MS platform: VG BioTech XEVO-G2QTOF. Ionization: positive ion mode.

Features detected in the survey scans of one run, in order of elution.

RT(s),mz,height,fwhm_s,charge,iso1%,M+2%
679,271.276,4.0e2,1,-,-,-
679,391.280,3.5e2,2,-,-,-
679,173.078,2.8e2,1,-,-,-
680,232.013,3.0e2,1,-,-,-
680,635.409,6.0e2,1,-,-,-
680,231.099,2.7e2,3,-,-,-
680,354.284,2.7e2,1,-,-,-
680,233.078,5.0e2,2,-,-,-
680,679.437,4.7e2,1,1,54,-
680,207.159,3.4e2,2,-,-,-
680,371.255,5.9e2,1,-,-,-
680,199.179,2.7e2,1,-,-,-
680,636.413,2.6e2,1,-,-,-
680,591.400,3.1e2,1,-,-,-
681,102.128,3.8e2,0,-,-,-
681,443.337,5.0e2,3,-,-,-
681,487.356,2.8e2,2,-,-,-
681,232.013,3.1e2,1,-,-,-
681,289.141,4.1e2,1,-,-,-
681,635.421,3.7e2,1,-,-,-
681,482.409,2.6e2,3,-,-,-
681,170.097,4.8e2,4,-,-,-
681,526.426,4.6e2,1,1,46,-
681,429.242,4.4e2,2,-,-,-
681,355.284,3.5e2,3,-,-,-
681,438.375,2.8e2,1,-,-,-
682,635.409,6.1e2,1,-,-,-
682,503.340,5.7e2,1,-,-,-
682,503.330,6.0e2,2,-,-,-
682,158.100,2.8e2,1,-,-,-
682,236.169,3.4e2,0,-,-,-
682,391.288,3.4e2,2,-,-,-
682,339.346,3.3e2,1,-,-,-
682,459.304,4.9e2,1,-,-,-
682,289.142,4.7e2,1,-,-,-
682,359.242,3.8e2,1,-,-,-
683,487.356,2.8e2,1,-,-,-
683,443.334,4.2e2,1,-,-,-
683,723.461,4.0e2,2,-,-,-
683,482.411,2.9e2,1,-,-,-
683,249.208,2.6e2,1,-,-,-
683,376.219,2.7e2,1,-,-,-
683,547.361,6.2e2,6,-,-,-
683,484.406,3.7e2,1,-,-,-
683,173.081,2.8e2,1,-,-,-
683,233.079,4.5e2,2,-,-,-
683,359.237,3.1e2,1,-,-,-
683,484.422,2.8e2,1,-,-,-
684,482.401,2.9e2,2,-,-,-
684,112.087,4.3e2,1,-,-,-
684,407.336,4.0e2,1,-,-,-
684,635.419,5.3e2,2,-,-,-
684,424.300,4.7e2,0,-,-,-
684,130.159,3.7e2,3,-,-,-
684,231.101,3.4e2,3,-,-,-
684,406.334,6.0e2,1,-,-,-
684,385.270,4.2e2,1,1,27,-
684,289.140,4.0e2,2,-,-,-
684,473.317,3.1e2,1,-,-,-
684,429.294,3.4e2,1,-,-,-
684,236.168,2.9e2,1,-,-,-
685,459.301,4.2e2,1,-,-,-
685,385.354,2.6e2,1,-,-,-
685,424.295,2.9e2,1,-,-,-
685,229.140,6.2e2,1,-,-,-
685,547.357,5.1e2,1,1,21,-
685,429.242,3.7e2,2,-,-,-
685,170.098,4.0e2,2,-,-,-
685,359.238,3.3e2,1,-,-,-
685,424.302,3.8e2,0,-,-,-
686,115.086,3.6e2,2,-,-,-
686,459.305,3.9e2,3,-,-,-
686,215.125,6.3e2,3,-,-,-
686,233.076,3.5e2,1,-,-,-
686,257.140,2.8e2,1,-,-,-
686,149.022,2.7e2,1,-,-,-
686,287.169,4.3e2,1,-,-,-
686,262.182,2.6e2,3,-,-,-
686,104.105,3.7e2,1,-,-,-
686,635.410,3.3e2,2,-,-,-
686,371.252,2.9e2,3,-,-,-
687,130.159,5.1e2,1,-,-,-
687,139.915,2.8e2,2,-,-,-
687,679.438,2.7e2,3,-,-,-
687,182.190,4.7e2,6,-,-,-
687,424.306,3.7e2,1,-,-,-
687,429.237,5.8e2,1,1,26,-
687,233.082,3.8e2,2,-,-,-
687,158.096,4.0e2,2,-,-,-
687,547.361,3.5e2,1,-,-,-
687,231.098,5.2e2,2,-,-,-
687,233.079,4.8e2,2,-,-,-
687,130.157,3.2e2,2,-,-,-
687,599.412,2.9e2,1,-,-,-
688,217.106,6.1e2,1,-,-,-
688,174.128,5.6e2,2,1,22,-
688,171.149,4.5e2,2,-,-,-
688,289.144,4.4e2,1,-,-,-
688,503.329,2.6e2,2,-,-,-
688,234.019,2.9e2,2,-,-,-
